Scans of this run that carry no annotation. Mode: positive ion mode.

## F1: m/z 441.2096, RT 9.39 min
441.2091:30 439.2360:42 439.1944:22 311.1440:22 295.1515:25 267.1246:33 265.1478:22 255.1201:31 251.1265:21 251.0902:37 237.1090:61 223.0939:41 209.0785:60 197.1161:31 193.0884:26 181.0821:29 179.0688:27 137.0962:24 137.0571:26 123.0410:100 121.0631:32

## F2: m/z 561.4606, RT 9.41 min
561.4609:100 543.4516:1 366.2824:3 365.2787:12 321.2625:2 320.2574:12 319.2732:18 304.2639:1

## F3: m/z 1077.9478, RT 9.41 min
583.4446:2 541.4840:5 540.4823:37 539.4796:100 522.4734:5 521.4666:11 344.2997:13 343.2973:59 297.2920:3 281.2683:4 280.2639:32 129.1023:3 84.0818:7

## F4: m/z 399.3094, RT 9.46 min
399.3092:100 183.0638:4 181.0809:3 179.0646:4 137.0579:4 123.0424:12 95.0859:4

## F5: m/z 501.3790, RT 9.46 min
501.3771:100 499.3643:5 499.3076:3 309.1725:4 251.2885:6 237.1133:3 223.0892:3 209.0812:6 207.1023:3 205.1255:3 203.1032:3 197.0776:6 195.1005:8 181.0830:7 137.0565:3 123.0413:10 95.0890:3

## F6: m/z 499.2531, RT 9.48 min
497.2740:21 311.1487:24 309.1748:27 295.1556:39 295.1117:29 281.1354:22 269.1393:25 267.1211:25 255.1584:24 255.1177:34 251.1267:32 237.1110:57 223.0998:22 209.0755:48 207.0983:40 197.0751:41 195.0989:51 181.0865:50 179.0675:37 177.0872:30 169.0510:23 165.0524:49 137.0591:55 123.0818:50 123.0412:100 121.0632:28

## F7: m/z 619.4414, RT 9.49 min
619.4395:100 617.4694:10 617.4279:8 559.4766:3 558.4656:2 558.0140:10 541.0069:3 540.0040:42 529.4114:2 501.4211:3 477.9870:23 475.9948:10 457.9820:4 455.9849:7 415.9686:5 413.9752:4 407.2102:3 393.9743:4 363.1852:3 331.9524:3 289.9424:4 269.9433:2 261.1484:3 255.1152:3 235.1342:3 223.0965:3 207.1014:2 197.0801:4 181.0816:4 163.0737:3 123.0791:3 123.0432:9

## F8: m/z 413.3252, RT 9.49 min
413.3242:100 411.2971:6 255.1249:5 239.0933:6 223.0956:6 209.0800:19 179.1056:7 125.0194:6 123.0806:8 123.0438:14

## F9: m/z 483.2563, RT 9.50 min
483.2566:50 481.2581:100 377.1987:43 351.1758:45 311.1493:50 309.1632:37 293.1768:49 265.1080:75 253.1109:53 239.1316:41 237.1084:75 223.0946:76 221.1157:50 211.0967:47 209.0764:63 207.0956:39 195.1000:95 181.0850:62 179.1075:43 179.0689:42 177.0873:38 165.0518:56 151.1463:40 149.1353:42 137.0982:41 123.1112:37 123.0419:55

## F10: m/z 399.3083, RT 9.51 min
399.3087:100 271.1163:3 253.1433:4 209.1211:3 209.0789:10 181.0799:4 137.0991:3 135.0810:3 123.0845:3 123.0418:5 121.0618:4

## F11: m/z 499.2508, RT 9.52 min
499.2537:46 497.3865:23 497.2368:26 497.1994:24 369.1807:26 309.1596:31 295.1542:42 293.1707:36 267.1230:45 253.1436:24 252.1268:28 239.1297:32 238.1112:27 237.1099:82 235.1339:57 223.0934:31 209.1183:23 209.0809:74 197.0816:45 195.1009:53 193.0879:34 184.8896:23 181.0838:37 179.0686:100 163.0676:24 137.0610:27 123.0432:60 121.0630:39

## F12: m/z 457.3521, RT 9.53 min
457.3527:100 455.3385:5 327.1471:3 281.1385:3 269.1310:2 267.1203:6 255.1167:3 253.1411:3 251.1276:3 239.0926:3 238.1398:3 237.1074:3 223.1007:3 210.0836:3 209.0819:4 197.0842:3 195.1001:4 193.0839:6 181.0851:4 137.0584:5 124.0517:2 123.0805:4 123.0426:9 121.0979:3 109.1013:3 95.0850:4

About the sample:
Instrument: maXis
Run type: standard
Material: synthetic N-acyl amide mixture from C13:0 fatty acid
Method: LC-MS/MS positive mode, maXis Q-ToF
Study: Synthetic mixtures of acyl amides
Accession: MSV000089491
